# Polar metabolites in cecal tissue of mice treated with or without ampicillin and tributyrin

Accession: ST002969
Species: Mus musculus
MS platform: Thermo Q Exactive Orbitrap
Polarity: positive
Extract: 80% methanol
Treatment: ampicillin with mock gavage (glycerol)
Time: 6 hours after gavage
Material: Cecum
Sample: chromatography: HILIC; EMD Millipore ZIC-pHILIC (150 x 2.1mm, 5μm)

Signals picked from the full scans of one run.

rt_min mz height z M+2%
19.68 144.048 3.2e5 - -
19.68 386.207 3.1e5 1 -
19.68 72.982 2.3e5 - -
19.68 184.130 1.1e5 - -
19.68 130.097 1.1e5 - -
19.68 126.055 9.2e4 - -
19.68 405.009 8.0e4 - -
19.68 58.065 7.1e4 - -
19.69 598.068 3.8e5 1 6
19.69 603.024 2.5e5 1 5
19.69 646.988 1.2e5 1 4
19.69 581.042 1.0e5 1 7
19.71 252.163 3.7e5 2 -
19.71 135.101 3.6e5 1 -
19.71 422.036 8.7e4 - -
19.72 625.006 1.9e5 1 5
19.75 114.091 5.4e5 - -
19.75 194.085 4.6e5 - -
19.75 132.077 2.7e5 - -
19.75 139.098 2.2e5 - -
19.75 325.160 8.5e4 - -
19.78 190.107 3.9e5 1 -
19.78 308.091 1.8e5 - -
19.78 150.112 1.4e5 - -
19.94 114.055 9.8e4 - -
19.97 130.086 2.6e5 - -
19.97 128.070 2.1e5 - -
20.14 144.048 2.1e5 - -
20.24 89.107 4.7e5 - -
20.24 130.086 2.4e5 1 -
20.24 164.930 1.6e5 - -
20.33 72.081 6.0e5 1 -
20.43 142.948 2.7e5 - -
20.43 180.904 1.3e5 - -
20.50 158.922 1.2e5 - -
20.53 72.982 9.5e4 - -
20.83 72.982 9.3e4 - -
20.93 139.098 2.0e5 - -
21.19 428.037 1.1e5 - -
21.19 209.069 7.0e4 - -
21.29 72.982 9.7e4 - -
21.52 106.086 2.5e5 - -
21.56 72.982 9.0e4 - -
21.62 139.098 2.2e5 - -
21.62 105.074 1.9e5 - -
21.69 86.060 4.8e5 - -
21.72 184.073 8.6e5 - -
21.72 148.060 5.6e5 - -
21.72 130.050 4.2e5 - -
21.72 156.077 3.1e5 - -
21.72 160.901 2.0e5 - -
21.72 152.127 1.6e5 - -
21.72 185.127 1.6e5 - -
21.72 162.112 1.5e5 - -
21.72 232.040 1.1e5 - -
21.72 152.022 7.5e4 - -
22.25 139.098 1.9e5 - -
22.45 72.983 9.9e4 - -
22.51 58.065 7.4e4 - -
22.55 232.165 8.0e4 - -
22.65 189.179 6.5e5 - -
22.71 171.149 1.7e5 - -
22.71 72.983 9.8e4 - -
22.71 146.165 6.9e4 - -
22.74 100.076 8.0e5 - -
22.81 189.173 7.6e4 - -
22.84 72.984 9.2e4 - -
22.84 126.055 7.5e4 - -
22.94 139.098 2.2e5 - -
23.01 83.060 2.4e5 - -
23.17 126.055 7.3e4 - -
23.21 139.098 2.0e5 - -
23.27 72.983 8.8e4 - -
23.37 100.076 6.1e5 - -
23.64 126.055 7.9e4 - -
24.03 100.076 7.2e5 - -
24.17 126.055 7.8e4 - -
24.23 72.984 8.7e4 - -
24.40 158.118 1.4e5 - -
24.73 151.035 5.8e5 1 -
24.73 126.055 7.8e4 - -
24.73 97.076 7.1e4 - -
24.73 256.165 7.0e4 - -
24.76 100.076 6.6e5 - -
24.76 139.098 2.0e5 - -
24.93 72.984 8.8e4 - -
24.99 83.085 8.8e4 - -
25.03 152.036 8.8e4 - -
25.06 244.191 1.3e5 - -
25.09 192.062 8.6e4 - -
25.16 72.984 8.6e4 - -
25.19 125.986 9.7e4 - -
25.43 144.048 3.8e5 - -
25.49 167.013 2.8e5 - -
25.49 140.082 1.6e5 - -
25.49 126.077 7.8e4 - -
25.49 103.131 7.1e4 - -
25.89 153.033 9.2e4 - -
25.89 72.985 9.2e4 - -
25.89 81.017 6.9e4 - -
25.92 119.039 9.3e4 - -
25.95 135.101 3.6e5 - -
26.15 126.077 7.3e4 - -
26.19 100.050 1.4e5 - -
26.19 143.040 9.8e4 - -
26.29 72.985 8.8e4 - -
26.32 90.055 5.9e5 - -
26.35 187.133 1.5e5 - -
26.35 100.039 1.1e5 - -
26.35 110.060 7.4e4 - -
26.39 134.081 6.5e5 - -
26.39 119.089 2.2e5 - -
26.39 101.115 1.3e5 - -
26.42 106.086 2.7e5 - -
26.42 84.056 2.3e5 - -
26.42 124.039 1.8e5 - -
26.45 204.159 8.2e4 - -
26.45 98.071 7.8e4 - -
26.62 117.066 7.2e4 - -
26.65 89.060 8.0e4 - -
26.68 72.985 8.2e4 - -
26.88 332.162 9.4e4 - -
26.88 72.985 9.2e4 - -
26.92 163.133 5.0e5 1 -
26.92 278.211 2.9e5 1 -
26.92 155.107 1.3e5 - -
26.92 220.133 8.4e4 - -
26.92 290.269 8.4e4 - -
26.92 107.070 7.9e4 - -
26.95 172.133 7.8e5 1 -
26.95 228.196 3.1e5 1 -
26.95 280.264 2.5e5 1 -
26.95 226.180 1.1e5 - -
26.95 109.101 1.0e5 - -
26.95 222.149 9.6e4 - -
26.95 200.165 8.2e4 - -
26.95 173.117 7.0e4 - -
26.98 282.279 2.5e5 1 -
26.98 208.170 7.1e4 - -
27.01 256.264 8.9e4 1 -
27.05 338.342 7.5e5 1 -
27.05 242.248 9.0e4 - -
27.05 235.181 8.6e4 - -
27.08 229.170 7.0e4 - -
27.09 663.454 3.3e5 1 11
27.09 680.480 2.1e5 1 11
27.15 193.134 7.8e4 - -
27.18 274.274 1.1e5 - -
27.28 202.180 3.3e5 1 -
27.29 537.536 2.9e5 1 -
27.45 565.567 3.0e5 1 8
27.84 278.223 1.1e5 1 -
